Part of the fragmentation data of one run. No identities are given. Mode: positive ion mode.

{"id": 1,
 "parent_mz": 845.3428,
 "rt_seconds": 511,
 "peaks": [[164.986, 505], [205.083, 444], [207.108, 899], [215.062, 464], [226.954, 475], [233.075, 505], [279.085, 636], [285.094, 505], [297.098, 485], [300.158, 434], [311.916, 444], [337.112, 455], [362.923, 444], [401.933, 838], [403.287, 444], [435.895, 586], [441.962, 495], [442.871, 455], [561.348, 576], [650.514, 495], [673.450, 505], [674.470, 667], [693.297, 515], [731.451, 464], [732.528, 455], [734.285, 606], [735.493, 768], [736.454, 525], [754.227, 444], [785.600, 444], [786.591, 556], [842.570, 738], [842.647, 1000], [843.073, 495], [843.591, 606], [843.610, 525]]}

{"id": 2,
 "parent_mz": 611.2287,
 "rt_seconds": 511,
 "peaks": [[133.999, 339], [149.048, 297], [184.890, 330], [198.935, 432], [209.074, 356], [227.961, 305], [230.184, 330], [239.095, 390], [241.010, 364], [255.225, 339], [256.914, 339], [268.161, 305], [281.293, 330], [282.278, 314], [283.260, 314], [310.298, 364], [315.155, 356], [355.121, 390], [357.066, 381], [413.976, 305], [445.261, 330], [497.226, 314], [547.508, 297], [552.254, 314], [576.355, 466], [576.872, 297], [579.355, 390], [589.744, 441], [591.427, 305], [602.656, 297], [608.412, 305], [608.553, 330], [608.730, 373], [608.769, 314], [609.108, 339], [609.331, 1000]]}

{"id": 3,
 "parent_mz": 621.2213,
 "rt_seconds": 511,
 "peaks": [[107.964, 425], [129.987, 463], [184.887, 450], [213.018, 412], [236.979, 400], [257.188, 687], [277.209, 437], [283.252, 463], [284.272, 575], [310.315, 500], [327.077, 463], [331.215, 362], [340.360, 375], [355.293, 400], [358.143, 463], [442.335, 463], [488.332, 375], [498.656, 425], [502.539, 550], [508.230, 412], [560.450, 562], [563.409, 637], [568.380, 450], [579.389, 388], [584.882, 775], [585.359, 663], [607.007, 425], [617.586, 525], [618.407, 1000], [618.429, 375], [618.439, 475], [618.480, 475], [618.610, 412], [619.395, 875], [619.451, 712], [621.227, 550]]}

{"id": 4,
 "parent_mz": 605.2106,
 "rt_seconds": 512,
 "peaks": [[139.106, 239], [150.062, 197], [151.077, 206], [158.967, 202], [161.059, 362], [166.989, 211], [179.073, 638], [179.101, 239], [189.052, 197], [207.065, 697], [208.070, 344], [209.181, 239], [225.074, 1000], [226.062, 248], [226.082, 468], [241.195, 229], [265.962, 206], [273.190, 202], [308.998, 216], [321.131, 206], [322.135, 202], [356.341, 202], [363.135, 216], [433.254, 399], [434.256, 261], [461.363, 211], [489.401, 202], [493.285, 885], [494.273, 505], [517.089, 206], [525.281, 220], [545.380, 762], [546.381, 358], [563.394, 211], [602.460, 275], [603.402, 321]]}

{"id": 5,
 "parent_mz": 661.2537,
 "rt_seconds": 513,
 "peaks": [[95.045, 419], [116.049, 516], [118.914, 419], [133.066, 484], [158.953, 473], [161.055, 538], [162.067, 408], [166.149, 484], [179.081, 516], [190.056, 376], [194.125, 452], [208.065, 430], [216.140, 365], [225.076, 1000], [226.081, 742], [250.904, 538], [310.304, 419], [311.146, 505], [311.266, 677], [375.177, 398], [377.219, 624], [405.259, 473], [431.080, 516], [446.240, 473], [489.308, 495], [534.872, 495], [549.342, 452], [550.338, 419], [574.441, 408], [601.450, 731], [603.482, 462], [627.428, 441], [658.415, 484], [658.428, 376], [658.569, 570], [659.412, 946]]}

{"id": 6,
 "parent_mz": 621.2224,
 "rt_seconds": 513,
 "peaks": [[123.118, 534], [135.001, 432], [168.972, 580], [173.129, 364], [199.129, 466], [232.090, 625], [236.933, 364], [249.176, 432], [265.962, 500], [269.257, 386], [283.946, 364], [287.158, 545], [312.827, 398], [323.040, 534], [351.134, 477], [366.366, 477], [369.172, 455], [372.172, 386], [385.181, 488], [389.309, 591], [426.871, 432], [469.426, 636], [488.719, 477], [495.292, 432], [533.290, 477], [534.803, 409], [555.443, 409], [584.372, 477], [589.526, 477], [617.442, 398], [617.492, 477], [618.439, 455], [618.550, 477], [619.404, 1000], [619.516, 386], [619.625, 420]]}

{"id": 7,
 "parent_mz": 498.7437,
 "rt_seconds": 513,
 "peaks": [[138.979, 556], [158.964, 1000], [175.130, 704], [184.892, 469], [196.140, 395], [204.091, 556], [231.054, 210], [243.945, 457], [263.062, 543], [285.034, 543], [312.246, 432], [343.121, 309], [353.113, 407], [362.290, 481], [371.163, 296], [419.229, 395], [453.348, 407], [457.136, 383], [486.952, 136], [488.411, 161], [493.266, 407], [495.266, 407], [495.505, 148], [496.329, 321], [496.389, 395]]}

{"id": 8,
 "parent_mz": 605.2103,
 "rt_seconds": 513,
 "peaks": [[133.066, 232], [135.084, 106], [141.906, 99], [143.049, 96], [151.077, 108], [161.059, 220], [179.070, 367], [197.088, 101], [207.065, 693], [207.136, 103], [208.070, 99], [225.075, 1000], [226.075, 319], [226.952, 97], [228.069, 94], [235.049, 121], [236.027, 92], [238.949, 92], [247.175, 94], [265.943, 99], [281.134, 137], [330.161, 94], [363.151, 105], [381.144, 97], [433.249, 266], [434.265, 222], [446.854, 119], [489.269, 92], [491.305, 92], [493.271, 271], [494.376, 92], [545.376, 507], [546.377, 135], [547.379, 122], [602.445, 195], [603.440, 147]]}

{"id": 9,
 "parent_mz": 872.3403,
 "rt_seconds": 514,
 "peaks": [[97.031, 306], [175.112, 318], [187.104, 306], [228.138, 312], [231.101, 642], [232.869, 277], [243.942, 515], [252.308, 277], [259.098, 486], [262.139, 312], [270.146, 411], [277.107, 913], [287.089, 584], [305.102, 572], [310.907, 306], [323.114, 1000], [323.304, 295], [333.951, 301], [360.143, 306], [420.162, 283], [531.295, 457], [625.664, 399], [643.372, 393], [643.414, 335], [693.496, 283], [699.465, 353], [700.465, 601], [703.430, 509], [755.551, 422], [760.520, 330], [785.581, 330], [812.520, 434], [815.551, 486], [816.561, 370], [869.541, 324], [870.602, 723]]}

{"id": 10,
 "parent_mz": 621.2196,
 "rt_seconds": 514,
 "peaks": [[97.984, 473], [107.969, 720], [121.015, 473], [158.965, 462], [228.123, 484], [242.951, 376], [243.093, 462], [243.941, 462], [249.069, 741], [261.167, 344], [303.849, 419], [309.341, 441], [310.324, 570], [334.963, 527], [335.072, 387], [335.871, 365], [340.353, 570], [358.304, 570], [385.167, 376], [396.195, 376], [437.209, 344], [453.929, 408], [453.992, 387], [474.329, 387], [545.366, 376], [551.271, 365], [553.397, 559], [554.377, 344], [561.458, 344], [566.492, 344], [583.318, 365], [584.314, 355], [608.783, 451], [610.921, 344], [618.437, 462], [619.449, 1000]]}

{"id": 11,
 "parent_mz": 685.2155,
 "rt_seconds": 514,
 "peaks": [[107.968, 430], [131.091, 484], [160.096, 462], [161.986, 430], [174.123, 462], [175.956, 495], [177.056, 430], [207.036, 473], [207.104, 452], [216.916, 462], [226.946, 452], [268.999, 441], [325.293, 591], [358.285, 505], [371.182, 570], [377.822, 441], [382.365, 516], [402.192, 441], [404.194, 462], [429.313, 430], [447.304, 645], [483.479, 548], [516.331, 419], [519.358, 419], [522.202, 699], [573.477, 419], [574.359, 570], [577.337, 591], [612.353, 473], [628.452, 548], [637.467, 473], [645.366, 570], [650.909, 505], [673.887, 473], [683.428, 548], [683.542, 1000]]}

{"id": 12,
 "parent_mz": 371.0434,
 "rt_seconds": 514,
 "peaks": [[114.126, 193], [130.029, 267], [130.084, 228], [193.856, 213], [198.999, 193], [246.066, 168], [255.241, 248], [283.269, 287], [284.009, 218], [286.217, 109], [299.717, 218], [310.304, 173], [324.321, 223], [325.182, 149], [368.120, 193], [368.423, 1000], [369.382, 104], [369.427, 193]]}

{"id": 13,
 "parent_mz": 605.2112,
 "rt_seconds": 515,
 "peaks": [[97.056, 108], [113.843, 106], [117.070, 104], [130.975, 98], [133.066, 181], [135.079, 96], [151.078, 100], [161.059, 304], [163.059, 96], [164.988, 96], [166.989, 110], [179.002, 98], [179.069, 308], [189.052, 133], [201.170, 100], [207.066, 502], [215.091, 102], [225.074, 1000], [226.077, 110], [226.948, 185], [226.970, 150], [321.124, 140], [381.187, 129], [431.795, 96], [433.251, 356], [434.244, 154], [489.321, 104], [490.319, 181], [493.270, 240], [494.266, 210], [495.289, 119], [545.376, 706], [546.385, 417], [588.898, 115], [602.433, 240], [603.437, 371]]}

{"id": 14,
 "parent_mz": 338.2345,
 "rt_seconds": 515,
 "peaks": [[97.103, 409], [111.120, 333], [114.092, 548], [133.074, 409], [135.116, 1000], [140.127, 656], [157.154, 441], [167.145, 538], [191.183, 462], [226.215, 355], [240.191, 226], [252.065, 323], [255.197, 355], [266.868, 312], [293.124, 355], [298.137, 323], [322.135, 365], [326.177, 376]]}

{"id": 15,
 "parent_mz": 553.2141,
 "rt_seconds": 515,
 "peaks": [[123.938, 210], [129.984, 447], [133.088, 271], [155.070, 144], [175.961, 232], [211.056, 260], [255.232, 204], [261.183, 166], [277.222, 254], [297.334, 155], [298.353, 177], [300.344, 193], [313.175, 265], [313.200, 149], [343.345, 199], [371.358, 177], [385.661, 232], [390.374, 221], [426.818, 144], [457.315, 193], [468.008, 199], [470.941, 221], [474.914, 166], [483.278, 326], [508.288, 221], [518.339, 182], [522.402, 188], [544.939, 210], [550.629, 1000], [551.052, 226], [551.351, 536], [551.461, 199], [551.637, 619]]}

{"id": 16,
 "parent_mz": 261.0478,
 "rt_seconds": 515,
 "peaks": [[101.859, 109], [148.957, 696], [189.064, 804], [201.130, 1000], [221.149, 413], [226.260, 826], [230.105, 826], [231.093, 543], [232.739, 761], [246.123, 978], [247.125, 913], [249.129, 826], [259.135, 543]]}

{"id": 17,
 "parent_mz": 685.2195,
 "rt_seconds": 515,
 "peaks": [[134.980, 608], [149.062, 484], [158.963, 433], [171.064, 433], [180.868, 526], [193.012, 402], [195.060, 495], [201.831, 639], [208.887, 536], [218.158, 464], [243.823, 567], [257.070, 412], [259.924, 474], [279.124, 402], [311.287, 412], [312.893, 505], [331.175, 495], [371.163, 681], [372.156, 412], [402.172, 454], [431.290, 495], [462.205, 412], [466.251, 433], [489.307, 526], [519.366, 742], [545.195, 443], [577.124, 412], [577.369, 1000], [628.466, 546], [668.376, 588], [677.333, 433], [681.574, 433], [683.410, 639], [683.456, 443], [683.544, 650], [683.685, 423]]}

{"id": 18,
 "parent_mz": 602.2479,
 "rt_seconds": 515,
 "peaks": [[95.084, 120], [105.070, 300], [117.076, 147], [135.005, 120], [150.976, 123], [161.059, 476], [179.005, 120], [179.068, 246], [180.989, 131], [195.001, 168], [207.063, 463], [225.073, 1000], [226.949, 208], [232.096, 120], [255.155, 171], [305.172, 152], [350.101, 155], [389.265, 120], [424.026, 177], [433.250, 219], [434.263, 152], [446.269, 131], [488.303, 195], [490.311, 179], [493.274, 254], [496.232, 123], [507.319, 147], [522.980, 139], [533.129, 126], [544.345, 131], [545.255, 134], [545.380, 401], [546.384, 184], [598.891, 128], [600.049, 139], [600.400, 275]]}

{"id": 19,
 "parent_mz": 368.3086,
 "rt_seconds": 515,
 "peaks": [[163.036, 844], [199.969, 422], [231.060, 1000], [241.817, 978], [283.275, 778], [310.318, 622], [324.321, 711], [326.127, 1000], [327.112, 800], [351.193, 666], [362.335, 733]]}

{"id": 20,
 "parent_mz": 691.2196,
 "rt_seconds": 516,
 "peaks": [[116.848, 263], [119.049, 253], [128.958, 240], [144.996, 249], [149.096, 212], [151.978, 207], [161.098, 313], [187.077, 332], [189.091, 207], [200.093, 207], [200.953, 221], [205.086, 198], [216.093, 221], [216.140, 258], [219.176, 217], [226.945, 226], [236.165, 203], [251.092, 613], [269.113, 253], [308.144, 226], [311.297, 198], [325.160, 253], [330.111, 198], [360.028, 207], [360.243, 221], [384.396, 249], [466.253, 253], [473.687, 203], [519.336, 212], [577.366, 465], [631.418, 415], [664.209, 207], [688.483, 618], [689.496, 1000], [689.578, 240], [689.624, 438]]}

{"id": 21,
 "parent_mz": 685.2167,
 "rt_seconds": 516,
 "peaks": [[115.112, 471], [123.122, 588], [152.110, 500], [171.017, 412], [172.102, 490], [179.794, 628], [184.103, 549], [215.038, 490], [216.143, 520], [217.104, 422], [226.959, 422], [236.994, 481], [240.062, 490], [243.121, 422], [271.161, 451], [336.232, 431], [337.858, 461], [367.102, 500], [371.167, 431], [396.786, 431], [429.276, 490], [446.219, 490], [459.236, 461], [515.339, 422], [519.371, 1000], [520.372, 451], [532.357, 441], [576.350, 431], [577.370, 657], [582.453, 431], [603.369, 530], [621.437, 588], [633.464, 422], [683.439, 579], [683.454, 745], [683.548, 706]]}

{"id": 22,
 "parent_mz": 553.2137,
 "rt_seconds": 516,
 "peaks": [[111.040, 394], [158.958, 358], [169.050, 380], [174.128, 292], [184.889, 241], [216.922, 372], [227.961, 263], [252.989, 380], [255.213, 263], [283.249, 248], [298.341, 599], [299.187, 241], [299.345, 263], [311.290, 234], [313.193, 270], [337.119, 292], [338.249, 263], [369.198, 307], [383.444, 255], [384.708, 270], [386.201, 329], [432.105, 314], [455.512, 329], [466.245, 270], [467.711, 329], [504.678, 263], [511.407, 394], [531.366, 423], [533.777, 321], [549.745, 263], [550.431, 292], [550.622, 1000], [551.368, 489], [551.487, 350], [551.636, 401], [551.702, 416]]}

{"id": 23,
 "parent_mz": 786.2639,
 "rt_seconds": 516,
 "peaks": [[122.095, 893], [127.134, 613], [147.076, 516], [158.959, 624], [197.098, 484], [214.971, 484], [216.094, 495], [220.059, 548], [222.121, 505], [226.979, 936], [232.138, 484], [244.115, 505], [277.162, 548], [279.092, 559], [282.142, 495], [283.152, 667], [300.165, 979], [305.152, 559], [310.146, 505], [323.166, 925], [328.150, 742], [346.166, 1000], [379.926, 775], [442.218, 678], [502.240, 495], [548.388, 936], [565.293, 656], [573.463, 484], [634.311, 527], [667.472, 1000], [709.385, 613], [726.507, 710], [727.539, 538], [756.527, 516], [783.562, 548], [783.786, 495]]}

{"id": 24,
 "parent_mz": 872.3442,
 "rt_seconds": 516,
 "peaks": [[152.105, 372], [170.050, 372], [173.045, 364], [175.958, 364], [211.082, 414], [226.949, 536], [243.936, 364], [249.111, 572], [252.792, 536], [259.092, 750], [261.105, 565], [277.105, 443], [280.172, 357], [287.092, 429], [305.101, 550], [306.105, 586], [323.109, 1000], [324.119, 493], [344.143, 471], [362.158, 579], [384.872, 350], [400.239, 379], [509.029, 400], [643.410, 478], [644.418, 414], [699.500, 414], [700.472, 693], [701.406, 357], [703.428, 536], [812.555, 493], [812.602, 471], [813.600, 464], [814.618, 407], [815.567, 686], [869.559, 357], [870.605, 379]]}

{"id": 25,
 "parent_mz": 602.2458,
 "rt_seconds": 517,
 "peaks": [[107.087, 305], [109.098, 298], [128.956, 277], [137.064, 362], [142.944, 319], [151.071, 305], [161.063, 312], [178.990, 305], [182.978, 298], [186.887, 326], [189.061, 312], [195.069, 284], [195.999, 298], [207.067, 638], [214.875, 326], [225.073, 1000], [226.077, 298], [226.945, 340], [273.174, 277], [279.194, 291], [282.148, 319], [314.180, 354], [321.127, 546], [349.201, 291], [358.956, 333], [399.904, 440], [433.254, 298], [434.226, 319], [488.367, 284], [490.299, 326], [490.310, 411], [490.324, 475], [491.318, 489], [493.272, 432], [493.305, 284], [545.417, 312]]}

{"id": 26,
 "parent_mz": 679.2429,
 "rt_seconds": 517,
 "peaks": [[107.968, 684], [129.986, 579], [131.087, 553], [134.994, 487], [144.926, 513], [184.909, 526], [200.955, 513], [226.952, 566], [227.198, 526], [251.049, 579], [253.001, 618], [269.007, 579], [269.999, 605], [270.974, 553], [311.293, 500], [320.866, 947], [330.700, 631], [337.134, 658], [337.862, 645], [365.262, 487], [409.235, 553], [420.293, 671], [421.244, 539], [439.192, 526], [455.291, 618], [493.266, 710], [495.268, 1000], [569.371, 553], [652.403, 658], [675.485, 684], [675.502, 526], [676.439, 539], [676.924, 526], [677.390, 724], [677.475, 974], [677.542, 500]]}

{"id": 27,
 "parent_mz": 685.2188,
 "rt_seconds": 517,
 "peaks": [[107.958, 336], [132.987, 280], [151.970, 308], [154.003, 350], [189.130, 350], [199.112, 329], [207.093, 301], [213.018, 329], [216.925, 385], [226.947, 1000], [301.857, 329], [311.298, 420], [312.297, 287], [319.167, 329], [326.084, 308], [464.261, 322], [496.266, 343], [500.671, 350], [516.053, 413], [536.830, 294], [553.770, 329], [590.077, 301], [608.057, 294], [620.418, 329], [621.403, 343], [648.424, 413], [651.661, 294], [662.041, 301], [682.840, 315], [683.417, 441], [683.490, 315], [683.538, 371]]}

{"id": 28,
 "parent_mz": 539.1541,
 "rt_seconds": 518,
 "peaks": [[129.990, 78], [146.883, 82], [156.137, 87], [197.979, 102], [200.848, 78], [200.961, 65], [202.847, 65], [211.770, 72], [281.289, 66], [284.033, 70], [297.173, 65], [300.317, 102], [338.740, 65], [371.117, 94], [371.182, 85], [379.809, 77], [381.362, 68], [387.665, 66], [399.848, 66], [434.741, 89], [441.213, 177], [442.210, 169], [443.239, 66], [445.370, 66], [475.365, 72], [496.826, 70], [497.278, 1000], [498.286, 351], [498.343, 77], [500.270, 75], [536.603, 73], [537.255, 68], [537.325, 288], [537.373, 186], [537.434, 99], [537.635, 70]]}

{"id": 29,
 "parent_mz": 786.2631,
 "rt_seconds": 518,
 "peaks": [[107.075, 140], [122.096, 1000], [123.098, 363], [126.016, 174], [158.962, 137], [171.077, 137], [175.041, 128], [175.943, 134], [177.093, 137], [205.087, 177], [207.096, 160], [226.952, 270], [227.135, 131], [227.168, 151], [242.855, 140], [254.158, 134], [279.084, 262], [282.152, 227], [300.147, 131], [300.172, 166], [334.981, 134], [393.151, 142], [452.319, 137], [452.806, 134], [456.864, 151], [477.337, 145], [502.243, 195], [531.283, 154], [554.342, 174], [562.346, 273], [617.405, 160], [667.473, 142], [677.415, 195], [686.407, 131], [726.496, 134], [728.496, 195]]}

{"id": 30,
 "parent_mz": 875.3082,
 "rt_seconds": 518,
 "peaks": [[158.967, 381], [174.071, 224], [183.030, 276], [213.136, 267], [214.120, 295], [215.084, 262], [217.108, 1000], [218.920, 243], [226.957, 224], [231.133, 224], [233.117, 229], [242.089, 229], [250.154, 219], [259.095, 505], [272.159, 262], [277.105, 448], [278.111, 353], [288.164, 281], [305.103, 809], [306.104, 233], [308.173, 267], [323.119, 348], [324.124, 267], [361.154, 238], [362.929, 267], [471.105, 448], [642.245, 267], [643.413, 424], [644.421, 291], [700.491, 490], [748.520, 238], [816.575, 386], [872.516, 305], [872.622, 505], [873.406, 353], [873.628, 819]]}

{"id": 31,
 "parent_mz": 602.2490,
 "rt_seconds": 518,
 "peaks": [[123.054, 307], [137.055, 370], [158.961, 283], [161.057, 354], [164.981, 283], [179.079, 276], [183.906, 299], [191.926, 291], [205.033, 299], [207.068, 457], [212.974, 276], [213.006, 354], [215.135, 386], [225.076, 480], [226.959, 472], [227.045, 401], [229.008, 433], [265.967, 346], [279.001, 425], [282.114, 307], [302.850, 268], [313.196, 346], [349.789, 291], [375.196, 283], [378.182, 362], [389.152, 315], [409.824, 307], [427.188, 307], [488.321, 370], [490.304, 1000], [493.279, 519], [510.309, 291], [531.866, 409], [598.904, 630], [600.347, 386], [600.428, 354]]}

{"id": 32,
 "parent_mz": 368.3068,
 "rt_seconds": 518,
 "peaks": [[117.085, 767], [128.958, 603], [193.147, 137], [248.752, 740], [258.092, 411], [266.995, 315], [324.333, 1000], [328.154, 507], [359.651, 466]]}

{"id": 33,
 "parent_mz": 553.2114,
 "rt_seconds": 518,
 "peaks": [[129.986, 196], [133.990, 128], [140.146, 210], [184.884, 137], [213.003, 160], [216.928, 183], [217.042, 173], [265.972, 169], [281.900, 128], [287.138, 169], [298.345, 379], [300.365, 187], [311.290, 151], [325.211, 192], [335.218, 219], [344.896, 164], [355.777, 233], [416.226, 178], [467.221, 201], [507.261, 142], [518.357, 219], [522.307, 128], [527.130, 146], [550.539, 228], [550.626, 1000], [551.365, 279], [551.476, 151], [551.618, 498], [551.706, 297]]}

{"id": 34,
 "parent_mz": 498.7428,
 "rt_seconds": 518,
 "peaks": [[129.995, 662], [133.095, 704], [151.127, 451], [158.961, 1000], [185.984, 493], [224.133, 338], [226.949, 451], [247.282, 394], [250.869, 662], [295.008, 465], [339.690, 253], [453.340, 549], [468.306, 747], [479.261, 479], [495.602, 634]]}

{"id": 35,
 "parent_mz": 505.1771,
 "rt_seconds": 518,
 "peaks": [[122.095, 391], [129.991, 402], [156.073, 391], [175.898, 57], [184.214, 758], [184.889, 437], [209.178, 713], [209.817, 689], [220.035, 310], [235.914, 494], [243.948, 448], [249.110, 552], [252.884, 448], [254.285, 494], [271.273, 322], [277.036, 115], [283.111, 563], [301.207, 310], [302.878, 517], [337.236, 448], [364.263, 425], [371.159, 1000], [393.222, 356], [406.695, 391], [421.081, 276], [436.223, 195], [437.155, 609], [437.248, 414], [438.246, 437], [451.198, 322], [480.539, 391], [502.333, 620], [502.363, 448], [503.293, 184], [503.328, 609], [503.399, 724]]}

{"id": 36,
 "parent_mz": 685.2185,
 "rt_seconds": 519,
 "peaks": [[122.097, 671], [129.989, 592], [133.079, 592], [147.958, 631], [159.973, 724], [213.006, 579], [216.105, 592], [227.955, 579], [239.048, 619], [265.970, 579], [283.272, 631], [320.198, 631], [361.022, 619], [372.352, 645], [375.766, 803], [376.191, 619], [402.108, 619], [438.375, 684], [439.467, 579], [441.222, 1000], [497.268, 882], [520.350, 684], [577.357, 631], [620.544, 605], [627.522, 592], [630.282, 579], [640.256, 592], [640.657, 566], [646.064, 619], [669.214, 592], [670.770, 566], [672.778, 579], [674.787, 658], [680.937, 579], [681.457, 724], [683.539, 789]]}

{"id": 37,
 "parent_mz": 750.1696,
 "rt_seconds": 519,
 "peaks": [[693.347, 161], [694.348, 73], [695.349, 102], [709.380, 1000], [710.380, 442], [711.377, 526], [712.381, 214], [713.385, 47]]}

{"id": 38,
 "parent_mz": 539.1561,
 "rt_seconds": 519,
 "peaks": [[142.127, 112], [156.080, 103], [158.960, 98], [184.884, 86], [195.094, 100], [198.110, 122], [199.123, 90], [206.895, 110], [209.114, 86], [227.054, 100], [232.982, 98], [235.052, 183], [253.058, 100], [260.065, 100], [265.962, 93], [282.281, 105], [309.820, 86], [324.128, 86], [386.154, 95], [441.209, 675], [441.272, 110], [442.234, 215], [443.071, 95], [461.243, 120], [476.225, 88], [483.256, 103], [495.288, 105], [497.276, 1000], [498.229, 86], [498.277, 606], [499.287, 105], [515.276, 88], [524.684, 100], [536.525, 88], [537.330, 171], [537.381, 103]]}

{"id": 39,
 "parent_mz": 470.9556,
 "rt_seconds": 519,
 "peaks": [[115.874, 97], [116.053, 903], [117.053, 177], [118.045, 250], [128.146, 177], [129.985, 267], [172.114, 1000], [173.117, 375], [175.133, 174], [182.112, 108], [198.178, 118], [200.862, 132], [217.180, 142], [222.907, 160], [227.952, 139], [241.009, 156], [265.064, 90], [268.034, 132], [271.102, 115], [272.106, 139], [286.039, 153], [293.100, 132], [360.153, 149], [370.657, 97], [448.686, 177], [467.827, 194], [469.378, 212]]}

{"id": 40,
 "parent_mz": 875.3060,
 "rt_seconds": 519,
 "peaks": [[104.105, 149], [139.057, 146], [149.096, 155], [165.104, 161], [172.111, 196], [192.114, 149], [211.121, 161], [213.144, 158], [217.105, 1000], [231.015, 149], [231.063, 164], [242.148, 146], [244.170, 182], [259.093, 295], [261.102, 161], [261.982, 152], [277.099, 440], [286.036, 182], [288.108, 190], [288.160, 152], [294.936, 161], [296.257, 149], [323.112, 357], [363.165, 205], [371.159, 155], [379.906, 146], [419.840, 167], [497.281, 158], [575.333, 182], [643.420, 164], [705.479, 149], [812.601, 205], [815.558, 170], [872.612, 643], [873.410, 226], [873.611, 485]]}

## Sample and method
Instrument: maXis
Study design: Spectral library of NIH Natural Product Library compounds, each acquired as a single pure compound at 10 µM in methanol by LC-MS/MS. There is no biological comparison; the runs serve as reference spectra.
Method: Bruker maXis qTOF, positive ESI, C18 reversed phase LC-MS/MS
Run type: standard
Material: natural product library compound MLS001158477
Study: NIH Natural Products Library
